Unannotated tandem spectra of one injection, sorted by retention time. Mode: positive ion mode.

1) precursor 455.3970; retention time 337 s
<5%: 97.0637,153.0862,161.0970,171.1178,174.1194,217.1676
5-25%: 135.0806,157.1003,159.1178,163.1081,283.2888,326.2990,437.3373,438.3621,453.2885,453.3782
25-60%: 282.2793
>60%: 455.3934

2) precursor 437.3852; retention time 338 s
<5%: 99.9869,113.0682,139.0861,158.1025,200.1398,205.1592,245.0630,255.0614,289.1754,289.2047,325.3216,362.6700,417.2427,435.2611,435.3149,435.3733
25-60%: 157.0970
>60%: 437.3846

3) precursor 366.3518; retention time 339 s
5-25%: 86.0559,119.0844,121.1118,201.1000,219.0325,223.1034,247.2045,250.1701,282.3040,307.1969,307.3123,321.2915,327.1951,345.2138,349.2337,364.1841
25-60%: 281.2952
>60%: 366.3477

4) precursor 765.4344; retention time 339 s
5-25%: 102.0632,143.1114,163.1089,169.1115,184.0557,211.0909,227.1668,246.1426,313.2770,336.1584,351.2318,415.2301,551.3202,577.3372,600.7784,762.4571
25-60%: 763.4250
>60%: 765.4413

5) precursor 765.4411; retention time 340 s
5-25%: 191.1681,193.1188,206.1741,227.1237,309.2057,315.1445,315.1865,350.3330,351.2167,439.2803,520.3235,587.3671,602.2703,637.2684,719.4830,762.4503,763.3952
>60%: 765.4364

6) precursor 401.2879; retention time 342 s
<5%: 123.1154,125.0570,133.0783,163.1057,203.0529,241.1454,255.1764,262.1235,283.2836,305.2440,356.0306,358.0060,385.2373,399.2393,399.3110,399.3380
5-25%: 282.2814
>60%: 401.2869

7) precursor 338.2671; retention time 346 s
<5%: 173.1416,230.9733,312.2450,335.1823
5-25%: 95.0850,105.0616,134.0855,157.0834,167.1011,175.1492,189.0107,212.2166,227.1209,258.1257,281.2357,318.1509,319.2663
>60%: 338.2660

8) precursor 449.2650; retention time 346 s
5-25%: 119.0826,222.9735,274.9843,280.2319,282.2790,336.1765,345.1768,365.1387,384.1614,402.1700,424.1847,433.3280,442.2102,447.2616
25-60%: 383.1564,419.1730
>60%: 401.1657,449.2643

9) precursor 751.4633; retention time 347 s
<5%: 177.0114,327.3192,423.1944,621.3143
5-25%: 113.0699,147.1178,289.1796,373.7385,401.2599,423.2817,521.2800,591.3194,747.4647,748.4017
25-60%: 326.3241,749.4156,751.4545
>60%: 325.3223

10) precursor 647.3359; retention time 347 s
5-25%: 111.0794,133.0933,136.0853,147.1192,159.1189,186.0454,229.1350,305.1514,309.6995,335.2240,439.3333,476.2255,627.4048,643.8824,644.3979,645.0215,645.4066
>60%: 647.3406

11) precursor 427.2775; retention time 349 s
5-25%: 81.0690,86.0950,95.0456,133.1048,145.1042,168.1392,195.1145,196.0679,261.0689,299.2317,310.3024,327.2595,385.1862,399.2876,400.3031
25-60%: 214.1442,314.1926
>60%: 186.1482

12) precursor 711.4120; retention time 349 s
5-25%: 97.0680,133.0824,159.0465,171.0967,173.0991,211.0947,227.1315,228.1318,273.1866,325.3203,326.3283,352.2101,371.1580,385.1799,495.0145,708.3333
25-60%: 709.4233
>60%: 711.4067

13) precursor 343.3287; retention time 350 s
<5%: 88.0736,284.2864,291.2703,327.3160
5-25%: 283.2848,326.3050,341.2115
>60%: 282.2796,343.3318

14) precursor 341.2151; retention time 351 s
<5%: 85.1038,117.0670,129.0620,145.1017,171.0136,196.1610,199.0397,249.1246,265.0354,283.2506,323.3180,339.2516
5-25%: 88.0729,91.0534,283.2809,326.3030,339.3023
>60%: 282.2797

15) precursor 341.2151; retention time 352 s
5-25%: 88.0718,91.0526,107.0543,129.0670,133.1017,136.9984,234.9364,256.0623,266.1233,281.2276,283.2809,298.2697,326.3014,327.2130,328.1809,339.3447
>60%: 282.2782,339.2977

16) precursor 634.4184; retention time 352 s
5-25%: 94.0663,159.1149,177.1109,180.1786,249.1833,267.1167,436.3414,472.3617,613.3416,616.4001,631.3840,631.4185,631.8981
25-60%: 133.0846,307.2647,455.3600,632.3846
>60%: 454.3514

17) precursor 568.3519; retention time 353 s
<5%: 173.1308,222.1400,276.1554,381.2194,548.3524,549.3583,566.3032
5-25%: 133.0850,177.1097,225.0984,308.2635,548.8529,565.3475,565.8414,565.8687,566.3586
25-60%: 307.2645
>60%: 568.3487

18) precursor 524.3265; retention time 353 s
<5%: 89.0393,134.0890,144.0757,156.0834,293.2111,504.8315,522.3579,522.4146
5-25%: 89.0580,133.0842,155.1035,177.1095,185.0768,308.2662,521.3168,521.8167
25-60%: 307.2625
>60%: 524.3227

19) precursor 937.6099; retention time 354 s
<5%: 89.0587,133.0892,307.2617,307.2975,308.2629,309.2627,325.3222,326.3270,639.3588,711.3643,823.5049,824.5146,867.9846,933.6601,934.5475,934.6663,935.6494
>60%: 937.6107

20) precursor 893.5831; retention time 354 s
<5%: 89.0569,133.0872,227.1338,246.1373,307.2616,309.2682,325.3210,334.2821,595.3255,779.4755,780.4897,889.4802,889.6365,890.5207,890.6246,891.5521,891.6553
>60%: 893.5827

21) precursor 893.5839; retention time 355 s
<5%: 107.0832,227.1296,307.2623,308.2687,325.3205,326.3213,558.3523,595.3293,779.4722,779.5234,780.4766,854.6078,888.6271,890.6368,891.5347,891.6246
5-25%: 889.6276
>60%: 893.5834

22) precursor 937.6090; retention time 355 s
<5%: 218.0990,289.2544,307.2656,308.2701,326.3255,595.3956,823.4877,824.5143,839.5602,899.6299,933.5161,933.6532,934.5346,934.6312,935.5653,935.6581
5-25%: 325.3251
>60%: 937.6113

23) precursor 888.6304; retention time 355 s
5-25%: 89.0574,133.0836,225.0982,227.1248,325.3244,326.3210,333.2847,395.3083,595.3287,853.5348,853.5939,871.6279,885.5422,886.5425,887.0510
25-60%: 308.2671
>60%: 307.2639,888.6270

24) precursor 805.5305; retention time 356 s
<5%: 151.1232,307.2620,308.2664,326.3232,415.1811,433.2128,691.4230,707.4996,737.3810,801.4329,801.5782,802.4951,802.5352,802.5746,803.4440,803.4792
5-25%: 325.3197
>60%: 805.5314

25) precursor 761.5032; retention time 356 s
<5%: 89.0570,125.0943,177.1131,184.0713,185.0760,308.2690,325.3233,421.2282,535.2619,584.3374,647.3979,663.4651,757.4314,758.4653,758.5452,759.4167,759.4771
>60%: 761.5021

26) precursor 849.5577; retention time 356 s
<5%: 95.0826,184.0739,307.2601,314.1866,326.3568,435.2594,552.2861,666.4089,666.8759,735.4438,845.5399,845.6164,846.4922,846.6063,847.4776,847.5988
5-25%: 325.3197
>60%: 849.5560

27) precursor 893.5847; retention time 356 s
<5%: 133.0846,283.1422,307.2805,325.2707,326.3219,334.1610,385.1757,533.3868,554.2257,795.5388,889.4946,889.6297,890.4562,891.5889
5-25%: 137.9372,308.2629,325.3235
>60%: 893.5850

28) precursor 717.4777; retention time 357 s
<5%: 95.0490,133.0844,184.0737,227.1247,308.2630,331.2438,349.2118,375.2146,419.1917,419.2137,421.3215,706.3631,715.1123,715.4538
5-25%: 177.1080,298.1691,325.3170
>60%: 717.4792

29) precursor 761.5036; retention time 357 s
<5%: 307.2596,360.8015,365.2257,385.1672,647.3978,663.4695,759.5525
5-25%: 89.0580,133.0819,177.1091,184.0720,227.1270,325.3230,469.2393,578.3613,758.4407,759.4843
>60%: 761.5037

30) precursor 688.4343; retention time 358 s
<5%: 319.2188,521.7413
5-25%: 89.0564,117.0897,121.1012,133.0854,145.0993,177.1142,221.1378,257.2438,325.3211,326.3255,677.9441,685.4310,686.5070
25-60%: 685.9579,686.4507
>60%: 688.4325

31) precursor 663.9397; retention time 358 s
5-25%: 89.0596,175.0948,177.1149,199.1216,210.1184,221.1376,257.2524,265.1642,307.2603,331.1766,603.4095,655.9305,660.9452,661.9500
25-60%: 85.0984,133.0841,661.4582
>60%: 663.9357

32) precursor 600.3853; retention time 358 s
<5%: 144.0757,210.1161,219.1372,505.2907,589.3774,597.3258
5-25%: 85.0983,89.0571,133.0846,155.0983,177.1123,199.1259,221.1357,589.8873,597.3702,597.8914,598.3970
>60%: 600.3766

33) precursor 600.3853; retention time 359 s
5-25%: 80.0528,117.0872,210.1158,272.1953,294.7139,298.1696,360.7484
25-60%: 199.1218,221.1417,243.1493,589.3802,589.8936,597.3641
>60%: 89.0580,133.0856,177.1118,597.8901,598.4012

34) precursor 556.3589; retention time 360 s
5-25%: 254.1376
25-60%: 85.1000,89.0583,99.1157,133.0853,144.0737,146.0953,177.1128,221.1377,545.8592,553.3775,553.8411,554.4476
>60%: 166.0913,545.3592,553.3422,553.8751,554.3705

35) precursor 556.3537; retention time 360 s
<5%: 124.0808,210.1184,232.1318,294.2122,472.2820
5-25%: 89.0576,133.0850,155.0977,177.1141,199.1244,221.1414,461.2638,545.3567,545.8596,553.3445,553.8694,554.3729
>60%: 556.3509

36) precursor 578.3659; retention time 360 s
<5%: 85.0998,113.1312,155.1003,199.1287,221.1438,227.2016,243.1540,375.1982,483.7751
5-25%: 89.0575,133.0855,177.1118,567.3716,567.8717,575.3592,575.8774,576.3887
>60%: 578.3627

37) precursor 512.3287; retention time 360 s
5-25%: 85.0993,89.0582,102.0664,117.0890,133.0837,155.1005,166.0904,177.1111,210.1162,232.1257,282.2816,294.2125,417.2543,501.8327,509.3145,509.8340,510.3218
>60%: 512.3269

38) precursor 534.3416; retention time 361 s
<5%: 124.0812,210.1138,221.1391,225.0984,523.8409
5-25%: 85.1000,89.0588,102.0671,133.0856,177.1132,199.1261,227.2011,378.3420,523.3441,531.3303,531.8573,532.3553
>60%: 534.3372

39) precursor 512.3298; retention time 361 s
<5%: 97.1024,111.1136,178.1138,221.1330,265.1642,272.0883,495.3854
5-25%: 87.0432,89.0582,133.0853,155.1002,169.1934,177.1127,199.1232,210.1199,509.3094,509.8191
>60%: 512.3237

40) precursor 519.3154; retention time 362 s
<5%: 113.1310,166.0896,227.1263,228.1978,232.1274,245.1390,481.3469,508.3263,508.8213
5-25%: 89.0577,133.0846,177.1125,516.2982,516.3644,516.8276,517.3768
25-60%: 227.1995
>60%: 519.3148

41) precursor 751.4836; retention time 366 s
<5%: 89.0512,133.0831,179.0936,184.0727,227.2018,228.2021,255.1271,551.2952,560.3207,730.4933,747.1015,747.4239,747.5137,748.4378,748.5292,749.4318,749.5052
>60%: 751.4817

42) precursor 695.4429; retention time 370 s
<5%: 124.0798,144.0779,184.0739,199.1234,210.1147,221.1374,243.1523,265.1615,419.2289,685.4406,692.4336
5-25%: 89.0573,133.0850,177.1142,684.9463
25-60%: 692.9576,693.4733
>60%: 695.4362

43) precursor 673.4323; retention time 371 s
<5%: 87.0428,113.1314,144.0771,155.1008,166.0921,199.1241,221.1391,265.1608,571.3289,662.9326,670.4167
5-25%: 89.0580,133.0860,177.1106,662.4306,671.4468
25-60%: 670.9464
>60%: 673.4259

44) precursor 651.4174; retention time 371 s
<5%: 85.0996,99.1159,155.0985,199.1247,221.1375,243.1527,254.1415,301.2187,640.4212,640.9216,648.3972,648.4374
5-25%: 89.0583,133.0853,177.1116,648.9297
25-60%: 649.4440
>60%: 651.4103

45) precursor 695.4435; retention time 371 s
<5%: 113.1302,117.0885,127.1456,155.0996,199.1266,221.1412,232.1329,254.1422,265.1667,684.4327,684.9457,692.4353
5-25%: 89.0583,133.0854,177.1104
25-60%: 692.9583,693.4689
>60%: 695.4377

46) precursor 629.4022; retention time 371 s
<5%: 113.1310,134.0883,144.0754,155.0976,221.1418,265.1632,618.9122
5-25%: 85.0991,89.0575,133.0855,177.1128,199.1266,243.1526,618.4077,626.3912,626.9192,627.4217
>60%: 629.3981

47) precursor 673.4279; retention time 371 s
<5%: 85.0998,99.1169,155.1003,199.1251,243.1521,265.1664,640.4286,662.4320,662.9370,663.4310,670.4145
5-25%: 89.0579,133.0850,177.1124,221.1409
25-60%: 670.9452,671.4492
>60%: 673.4249

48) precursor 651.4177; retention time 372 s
<5%: 99.1168,184.0731,199.1252,232.1266,243.1542,265.1654,301.2180,640.9128,641.4189,648.4007
5-25%: 89.0583,133.0850,177.1112,221.1369,640.4271,648.9323
25-60%: 649.4420
>60%: 651.4128

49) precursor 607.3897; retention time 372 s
<5%: 85.0992,99.1154,155.0995,199.1238,243.1517,254.1416,505.2950,596.3950,596.8931,597.4009
5-25%: 89.0590,133.0851,177.1120,221.1373,604.3726,604.9036,605.4158
>60%: 607.3846

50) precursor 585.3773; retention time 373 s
<5%: 85.0994,102.0666,131.0690,166.0900,199.1250,243.1494,265.1634,483.2818,574.3842,574.8804
5-25%: 89.0581,133.0843,177.1113,221.1375,582.3627,582.8888,583.3925
>60%: 585.3719

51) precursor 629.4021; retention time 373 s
<5%: 85.0978,117.0934,155.0989,188.1035,199.1236,210.1166,265.1656,618.4108,618.9106
5-25%: 89.0575,133.0846,177.1118,221.1416,243.1516,626.3909,626.9196,627.4197
>60%: 629.3985

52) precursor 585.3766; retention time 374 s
<5%: 113.1295,155.1004,199.1233,232.1305,243.1506,265.1633,483.2835,583.8703
5-25%: 89.0576,133.0846,177.1131,221.1390,574.3818,574.8790,582.3651,582.8903,583.3915
>60%: 585.3712

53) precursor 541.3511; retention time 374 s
<5%: 80.0527,85.1002,155.0963,188.0997,243.1529,298.1689,530.8542,538.8660
5-25%: 89.0580,133.0848,177.1119,199.1256,221.1388,530.3554,538.3350,538.8381,539.3541
>60%: 541.3444

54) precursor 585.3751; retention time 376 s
<5%: 85.1002,87.0428,155.0997,166.0902,188.1007,199.1236,232.1312,265.1671,574.8807
5-25%: 89.0587,133.0851,177.1114,221.1381,574.3807,582.3667,582.8895,583.3917
>60%: 585.3711

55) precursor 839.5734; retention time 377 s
<5%: 89.0600,184.0704,371.3252,835.4953,835.6191,836.5609,836.6208,837.5587,837.6309
>60%: 839.5718

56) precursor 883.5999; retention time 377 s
<5%: 89.0562,117.0917,133.0840,134.0905,371.3249,541.3421,879.6501,880.6437,881.5895,881.6582
>60%: 883.5990

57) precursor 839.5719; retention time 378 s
<5%: 89.0578,177.1122,184.0727,497.3816,835.6191,836.6204,837.5518
>60%: 839.5717

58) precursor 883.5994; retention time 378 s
<5%: 177.1104,581.3375,879.6456,880.6521,881.5729,881.6233
>60%: 883.5984

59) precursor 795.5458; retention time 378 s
<5%: 133.0842,539.3915,791.5934,792.4973,792.5973,793.4505,793.5292
>60%: 795.5443

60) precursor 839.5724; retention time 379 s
<5%: 89.0586,133.0864,184.0729,241.1475,259.1530,835.6235,836.0489,836.5064,836.6080,837.5574
>60%: 839.5718

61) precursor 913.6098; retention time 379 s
<5%: 910.6578,911.6639
5-25%: 909.6594
>60%: 913.6100

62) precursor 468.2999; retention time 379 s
<5%: 85.0988,124.0808,188.1051,199.1266,210.1159,373.2136,457.3072,465.3777,466.4311
5-25%: 89.0578,133.0848,155.0974,177.1133,465.2919,465.4142,465.7943,466.2903
>60%: 468.2979

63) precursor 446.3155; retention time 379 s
5-25%: 80.0523,85.0978,102.0660,117.0884,124.0793,146.0929,166.0885,199.1248,221.1386,443.2762,444.2827
25-60%: 89.0580,155.0980,177.1109,443.3360,443.7757,444.3380
>60%: 133.0855

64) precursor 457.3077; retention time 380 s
5-25%: 85.1004,97.0994,111.1170,155.0994,199.1303,232.1306,333.1856,454.2989,454.8018
25-60%: 166.0898,177.1154,188.1034,210.1182,221.1393,457.3095
>60%: 89.0578,133.0853,144.0780

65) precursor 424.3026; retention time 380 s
5-25%: 80.0526,85.0995,87.0408,90.0618,124.0790,131.0700,146.0930,169.1996,188.1029,199.1265,221.1368,422.2669
25-60%: 102.0660,155.0983,421.7668
>60%: 89.0579,133.0851,177.1123

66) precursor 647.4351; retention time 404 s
<5%: 207.1367,218.1563,270.3121,271.3120,283.1492,340.2172,414.3506,419.2344,453.3076,608.3416,633.2206,644.4224,644.4603,644.5057,645.3782,645.4299,645.5203
>60%: 647.4354

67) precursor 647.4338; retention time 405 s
<5%: 102.0707,149.1350,154.0895,217.1449,227.0938,227.1212,270.3159,271.3199,275.2101,296.1964,317.1682,377.3322,391.2769,428.3215,627.4531,645.4034,645.4557
>60%: 647.4348

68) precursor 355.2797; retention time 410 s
<5%: 309.3268,338.3809,353.2028
5-25%: 353.3512
>60%: 355.2814

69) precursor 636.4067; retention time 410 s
<5%: 125.0001,155.0982,210.1187,227.1294,254.1412,255.1453,291.2088,559.3746,625.4109,634.3174
5-25%: 177.1136,625.9037,633.3558,633.9282
25-60%: 184.0736,634.4524
>60%: 633.4544,636.4039

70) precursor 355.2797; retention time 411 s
<5%: 309.3296,310.3140,326.2077
5-25%: 353.3525
>60%: 355.2824

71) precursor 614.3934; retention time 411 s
<5%: 83.0836,89.0574,117.0878,166.0911,177.1133,199.1273,210.1139,232.1297,443.3064,505.2961,604.4094,611.3773,611.4046
5-25%: 133.0843,595.4306,611.9127,612.4117
>60%: 614.3903

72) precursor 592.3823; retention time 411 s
<5%: 85.0997,133.0885,166.0927,221.1395,243.1232,282.2731,289.1638,298.1632,330.2375,581.8922,590.5153
5-25%: 89.0591,177.1109,589.9003,590.4011,590.4311
25-60%: 589.4259
>60%: 592.3800

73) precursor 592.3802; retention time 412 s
<5%: 89.0565,133.0847,144.0764,166.0902,177.1140,232.1411,254.1445,294.2408,330.7410,352.2488,411.3622,582.3925
5-25%: 581.3812,581.8923,589.9038
25-60%: 589.4259,590.4290
>60%: 592.3801

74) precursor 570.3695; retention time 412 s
<5%: 124.0802,155.0977,177.1108,188.1062,210.1201,221.1392,333.1932,439.2570,461.2710,559.3784,559.8718,567.3631,568.3510
5-25%: 89.0587,133.0826,567.8898,568.3981
>60%: 570.3657
